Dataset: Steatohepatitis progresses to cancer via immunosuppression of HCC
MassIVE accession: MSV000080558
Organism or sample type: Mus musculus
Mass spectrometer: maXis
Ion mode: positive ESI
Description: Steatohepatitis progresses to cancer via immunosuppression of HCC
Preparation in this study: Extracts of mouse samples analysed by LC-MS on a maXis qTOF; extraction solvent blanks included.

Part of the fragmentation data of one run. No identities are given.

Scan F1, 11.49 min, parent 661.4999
**tall** 661.503
**medium** 495.269
**short** 659.490 / 658.476 / 643.522 / 620.417 / 613.374 / 609.420 / 607.387 / 602.511 / 596.399 / 552.319 / 551.326 / 523.461 / 496.272 / 440.200 / 439.204 / 409.256 / 383.138 / 381.252 / 377.313 / 364.324 / 360.114 / 327.084 / 318.084 / 305.248 / 285.126 / 246.150

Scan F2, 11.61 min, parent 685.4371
**tall** 685.437
**short** 683.569 / 683.478 / 683.418 / 682.601 / 682.498 / 681.477 / 669.978 / 651.424 / 627.466 / 620.941 / 603.449 / 562.545 / 556.901 / 555.366 / 539.031 / 496.281 / 403.379 / 389.260 / 320.202 / 267.207 / 250.266 / 248.159 / 233.181 / 206.116 / 175.131 / 86.098 / 85.083

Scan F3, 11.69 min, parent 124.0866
**tall** 124.087
**medium** 83.061

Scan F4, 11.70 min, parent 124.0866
**tall** 124.086
**short** 91.103

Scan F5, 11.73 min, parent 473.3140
**tall** 473.311 / 417.257 / 362.194 / 361.182
**medium** 471.344 / 457.275 / 456.298 / 428.322 / 426.268 / 399.305 / 372.189 / 357.222 / 327.123 / 305.129 / 278.139 / 271.180 / 258.181 / 250.070 / 249.070 / 216.139 / 211.136 / 204.020 / 192.022 / 188.025 / 187.098 / 176.972 / 139.049 / 95.089

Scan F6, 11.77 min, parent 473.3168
**tall** 473.310 / 471.334
**medium** 470.374 / 443.261 / 417.262 / 415.236 / 404.291 / 390.225 / 373.195 / 362.185 / 361.190 / 353.315 / 340.787 / 305.130 / 299.248 / 272.205 / 256.172 / 256.153 / 231.141 / 216.132 / 202.128 / 186.091 / 119.087
**short** 392.253 / 389.235 / 212.103 / 187.101 / 150.980

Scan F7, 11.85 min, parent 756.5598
**tall** 756.558
**medium** 184.072
**short** 755.032 / 753.479 / 740.564 / 729.068 / 709.281 / 695.752 / 688.402 / 675.543 / 630.975 / 594.516 / 577.507 / 576.504 / 569.549 / 514.324 / 499.774 / 440.199 / 421.335 / 321.254 / 307.125 / 290.850 / 257.187 / 249.158 / 238.216 / 184.000 / 138.048 / 86.070

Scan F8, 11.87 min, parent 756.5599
**tall** 756.559
**medium** 184.071
**short** 754.583 / 754.478 / 753.545 / 753.456 / 752.547 / 741.340 / 740.896 / 594.498 / 526.154 / 512.308 / 503.334 / 502.335 / 468.319 / 456.853 / 449.227 / 431.359 / 404.167 / 368.231 / 307.262 / 298.307 / 199.144 / 196.778 / 175.135 / 143.116 / 120.080 / 119.088

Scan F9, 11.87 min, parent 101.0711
**tall** 101.072
**medium** 98.007

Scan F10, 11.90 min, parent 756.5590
**tall** 756.561 / 184.071
**medium** 753.596
**short** 754.501 / 754.442 / 753.542 / 753.464 / 752.519 / 722.372 / 713.473 / 700.476 / 666.422 / 571.480 / 479.384 / 403.232 / 352.252 / 350.739 / 343.670 / 339.193 / 331.316 / 311.261 / 228.122 / 227.175 / 209.083 / 186.068 / 177.148 / 147.117 / 127.040

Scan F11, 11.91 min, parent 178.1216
**tall** 178.120
**medium** 137.071 / 119.049 / 110.061

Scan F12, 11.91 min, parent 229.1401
**tall** 229.142
**medium** 205.995 / 204.089 / 193.198 / 184.886 / 183.974 / 181.974 / 177.022 / 170.115 / 168.052 / 165.955 / 163.962 / 148.086 / 129.975
**short** 188.088

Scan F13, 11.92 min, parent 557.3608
**tall** 557.360
**medium** 555.543 / 555.494 / 555.437 / 554.546 / 554.435 / 540.357 / 539.364 / 503.534 / 489.298 / 481.147 / 462.334 / 428.273 / 420.222 / 419.223 / 414.232 / 401.200 / 400.757 / 365.169 / 362.759 / 361.091 / 324.168 / 264.266 / 252.261 / 204.045 / 154.996 / 121.101 / 106.066

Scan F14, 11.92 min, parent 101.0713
**tall** 101.070
**medium** 100.512 / 100.072

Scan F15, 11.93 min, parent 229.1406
**tall** 229.137
**medium** 215.995 / 202.848 / 197.162 / 187.124 / 145.952 / 136.090 / 115.961
**short** 189.076

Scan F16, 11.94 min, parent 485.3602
**tall** 485.358
**medium** 483.379
**short** 483.535 / 483.351 / 483.192 / 482.418 / 482.355 / 468.329 / 440.250 / 431.261 / 423.751 / 420.968 / 420.193 / 382.692 / 315.269 / 313.274 / 278.140 / 261.995 / 248.086 / 234.097 / 214.123 / 202.080 / 190.097 / 175.145 / 154.965 / 113.931 / 109.063 / 86.098

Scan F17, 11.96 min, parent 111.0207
**tall** 106.016 / 100.011 / 98.010 / 88.005
**medium** 99.875 / 98.082 / 97.050 / 97.013 / 96.992 / 96.028

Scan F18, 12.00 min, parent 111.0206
**tall** 109.018 / 106.014 / 100.014 / 97.011
**medium** 101.014 / 99.991 / 99.004 / 98.009 / 89.004 / 88.006 / 78.999

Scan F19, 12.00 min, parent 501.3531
**tall** 501.353
**medium** 498.376 / 486.330 / 463.780 / 457.288 / 440.753 / 432.763 / 430.095 / 417.371 / 403.356 / 375.283 / 375.221 / 344.913 / 328.190 / 310.177 / 287.212 / 260.157 / 258.151 / 243.219 / 227.130 / 185.033 / 184.874 / 184.106 / 169.031 / 147.117 / 105.070 / 97.121 / 81.071

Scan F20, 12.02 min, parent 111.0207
**tall** 109.021 / 97.011 / 88.006
**medium** 107.958 / 100.012 / 98.007 / 97.101

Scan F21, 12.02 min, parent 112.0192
**tall** 109.019 / 97.012 / 89.002 / 88.003
**medium** 106.014 / 100.010 / 98.009

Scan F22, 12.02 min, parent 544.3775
**tall** 216.137
**medium** 544.380 / 217.137 / 216.101 / 202.116 / 201.115 / 188.106 / 186.089 / 173.085
**short** 542.422 / 542.393 / 541.410 / 529.336 / 523.269 / 460.347 / 409.161 / 398.392 / 325.989 / 282.285 / 234.152 / 228.141 / 219.172 / 184.891 / 183.099 / 180.175 / 172.082 / 149.022 / 144.083

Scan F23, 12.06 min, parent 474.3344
**tall** 474.337
**medium** 472.377 / 471.375 / 471.285 / 435.373 / 433.712 / 419.261 / 416.247 / 414.410 / 402.246 / 371.742 / 369.228 / 367.211 / 362.078 / 349.232 / 316.111 / 292.173 / 281.098 / 272.212 / 268.168 / 238.929 / 216.184 / 174.093 / 164.921 / 162.082 / 148.991 / 95.087 / 93.069

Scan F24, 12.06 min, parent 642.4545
**tall** 348.258 / 347.253 / 321.240
**medium** 642.458 / 639.459 / 625.450 / 624.445 / 322.240
**short** 640.493 / 640.455 / 639.547 / 498.780 / 472.285 / 404.218 / 362.271 / 357.279 / 349.173 / 348.201 / 347.179 / 339.213 / 330.066 / 325.266 / 216.138 / 206.062 / 204.084 / 201.117

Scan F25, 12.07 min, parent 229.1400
**tall** 229.138
**medium** 190.100 / 187.053 / 185.984 / 147.953 / 147.078 / 129.969 / 119.971 / 115.967 / 101.967 / 80.950

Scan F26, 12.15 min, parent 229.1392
**tall** 229.138
**medium** 200.088 / 162.087 / 148.086 / 119.972
**short** 215.116

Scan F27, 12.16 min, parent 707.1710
**tall** 707.171
**medium** 705.540 / 705.503 / 373.096 / 372.100 / 371.101 / 360.028 / 357.067 / 356.070 / 355.068 / 302.055 / 301.056 / 299.060 / 287.005 / 225.042
**short** 566.391 / 552.329 / 431.071 / 361.023 / 359.062 / 358.060 / 316.097 / 300.058 / 285.008 / 282.050 / 281.058 / 224.058 / 163.152

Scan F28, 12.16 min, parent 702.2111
**tall** 559.469 / 445.119 / 371.100 / 359.027 / 355.068 / 299.058 / 285.007 / 225.045 / 223.060
**medium** 700.485 / 699.531 / 699.475 / 446.120 / 430.095 / 429.077 / 373.098 / 372.104 / 357.060 / 356.064 / 301.057 / 297.080 / 286.010 / 281.051 / 266.998 / 226.041 / 224.061 / 207.033 / 184.072

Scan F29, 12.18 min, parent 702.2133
**tall** 445.115 / 429.090 / 373.099 / 371.103 / 355.070 / 299.061 / 285.008 / 225.045 / 223.062
**medium** 700.506 / 699.528 / 698.955 / 559.463 / 447.117 / 430.091 / 372.097 / 361.034 / 360.029 / 359.031 / 357.068 / 356.077 / 331.191 / 300.058 / 297.075 / 287.004 / 266.996 / 224.067 / 167.050

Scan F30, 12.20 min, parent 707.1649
**tall** 707.170
**medium** 705.519 / 705.478 / 705.431 / 704.569 / 703.510 / 447.116 / 439.203 / 429.096 / 399.266 / 374.102 / 373.101 / 372.095 / 371.102 / 361.023 / 360.038 / 359.021 / 358.067 / 357.065 / 356.063 / 299.063 / 287.713 / 285.006 / 225.053 / 224.062 / 223.064 / 184.075 / 167.056

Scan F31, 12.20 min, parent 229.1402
**tall** 229.140
**medium** 206.910 / 200.943 / 189.110 / 186.979 / 184.886 / 163.965 / 119.974 / 90.979

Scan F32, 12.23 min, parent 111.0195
**tall** 106.015 / 97.010
**medium** 107.012 / 98.007 / 93.999 / 88.005

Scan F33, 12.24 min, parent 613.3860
**tall** 613.386 / 611.428
**medium** 611.305 / 610.456 / 610.087 / 599.851 / 576.441 / 572.363 / 571.373 / 434.217 / 423.371 / 299.258 / 117.095
**short** 611.539 / 598.450 / 595.463 / 578.498 / 569.320 / 499.382 / 425.395 / 403.289 / 378.199 / 314.276 / 257.070 / 207.000 / 185.130 / 173.023 / 135.113

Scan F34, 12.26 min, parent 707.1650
**tall** 707.156 / 705.488
**medium** 704.526 / 703.581 / 703.544 / 703.480 / 663.459 / 607.415 / 551.331 / 495.268 / 487.835 / 439.189 / 431.082 / 412.214 / 389.228 / 371.097 / 357.063 / 305.869 / 299.068 / 285.012 / 273.825 / 227.039 / 225.065 / 223.061 / 141.130 / 121.101 / 121.068 / 118.074

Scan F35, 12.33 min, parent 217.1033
**tall** 217.104
**medium** 191.119 / 173.115 / 173.077 / 172.036 / 153.937 / 151.941 / 134.969

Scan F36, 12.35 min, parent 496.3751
**tall** 494.568 / 216.136
**medium** 496.377 / 217.141 / 201.112 / 186.086 / 172.076
**short** 494.496 / 494.362 / 484.353 / 234.151 / 202.115 / 188.108 / 173.083 / 79.053

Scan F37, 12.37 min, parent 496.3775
**tall** 494.563 / 216.137 / 201.113
**medium** 496.378 / 494.504 / 494.357 / 217.138 / 202.119 / 189.109 / 188.101 / 186.091
**short** 494.204 / 493.837 / 490.832 / 477.179 / 453.336 / 360.327 / 337.819 / 328.229 / 326.239 / 218.151 / 216.097 / 175.080 / 172.101 / 146.089 / 136.013 / 115.039 / 90.959

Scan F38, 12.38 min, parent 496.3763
**tall** 494.566 / 216.139
**medium** 496.375 / 494.393 / 494.365 / 218.138 / 217.138 / 202.116 / 201.113 / 115.961
**short** 494.483 / 493.226 / 432.029 / 407.191 / 366.198 / 293.247 / 285.017 / 281.166 / 277.200 / 275.149 / 256.167 / 210.129 / 188.104 / 173.081 / 172.077 / 160.041 / 159.067 / 157.086

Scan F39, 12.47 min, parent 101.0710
**tall** 101.072
**short** 84.507

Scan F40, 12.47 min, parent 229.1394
**tall** 229.140
**medium** 209.978 / 189.111 / 184.886 / 182.843 / 172.075 / 147.948
**short** 145.956

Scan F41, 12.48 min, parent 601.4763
**tall** 601.479 / 599.461
**medium** 599.554 / 599.529 / 599.390 / 598.550 / 598.434 / 584.523 / 583.552 / 526.467 / 460.178 / 435.209 / 415.254 / 378.737 / 348.253 / 348.162 / 333.276 / 277.222 / 260.907 / 251.240 / 163.148 / 149.090 / 125.094 / 124.086 / 119.087 / 117.073 / 116.113 / 109.070

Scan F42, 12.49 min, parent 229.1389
**tall** 229.142
**medium** 226.873 / 212.096 / 207.789 / 190.905 / 186.977 / 184.889 / 157.102 / 150.066 / 149.108 / 148.090
**short** 168.005

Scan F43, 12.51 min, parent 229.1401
**tall** 229.139
**medium** 186.975 / 186.027 / 172.086 / 163.958 / 119.973 / 79.938
**short** 189.120 / 184.887

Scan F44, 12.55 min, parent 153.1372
**tall** 153.135
**medium** 124.090 / 110.096 / 97.072 / 95.087

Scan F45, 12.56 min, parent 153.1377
**tall** 153.138
**medium** 136.110

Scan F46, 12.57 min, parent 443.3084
**tall** 443.308
**medium** 441.320 / 441.232 / 440.330 / 410.269 / 398.824 / 389.703 / 374.737 / 308.899 / 277.221 / 275.205 / 273.114 / 258.000 / 253.190 / 240.952 / 238.909 / 205.198 / 190.911 / 188.106 / 187.033 / 181.087 / 176.105 / 162.902 / 148.120 / 104.992 / 101.073 / 83.084 / 83.053

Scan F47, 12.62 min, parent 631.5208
**tall** 631.517
**medium** 629.488 / 629.447 / 628.490 / 513.405 / 355.261 / 280.242 / 243.169 / 171.113
**short** 629.549 / 629.319 / 628.134 / 613.476 / 591.407 / 590.398 / 588.372 / 536.370 / 371.097 / 348.148 / 281.059 / 264.254 / 254.119 / 224.089 / 218.154 / 214.155 / 198.879 / 161.140 / 159.000

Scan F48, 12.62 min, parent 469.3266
**tall** 469.327 / 467.539 / 466.538
**medium** 466.502 / 466.461 / 448.065 / 407.380 / 400.837 / 373.351 / 328.062 / 234.150 / 226.156 / 214.185 / 188.093 / 154.053 / 137.134 / 90.980 / 85.104
**short** 467.462 / 467.406 / 466.204 / 448.454 / 425.938 / 409.289 / 393.140 / 234.114 / 175.033 / 104.990

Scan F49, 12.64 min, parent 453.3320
**tall** 453.332
**medium** 451.211 / 413.721 / 188.047 / 157.032
**short** 451.358 / 450.408 / 437.344 / 419.278 / 415.216 / 393.972 / 388.768 / 364.103 / 319.227 / 287.875 / 284.810 / 267.262 / 200.200 / 187.025 / 183.045 / 160.026 / 158.962 / 155.010 / 123.054 / 96.034 / 95.087

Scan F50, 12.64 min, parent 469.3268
**tall** 469.324 / 467.533 / 466.537
**medium** 467.189 / 451.332 / 449.444 / 448.288 / 448.160 / 437.271 / 414.327 / 409.302 / 359.938 / 347.166 / 339.190 / 289.172 / 251.834 / 234.150 / 216.133 / 202.122 / 202.020 / 194.972 / 167.034 / 165.090 / 135.114 / 126.968 / 123.004 / 105.996 / 104.993

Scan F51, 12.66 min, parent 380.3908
**tall** 380.388
**medium** 378.272 / 345.197 / 335.906 / 324.306 / 308.860 / 307.816 / 296.331 / 295.181 / 281.089 / 240.231 / 217.078 / 209.063 / 173.919 / 111.121 / 81.070
**short** 331.089
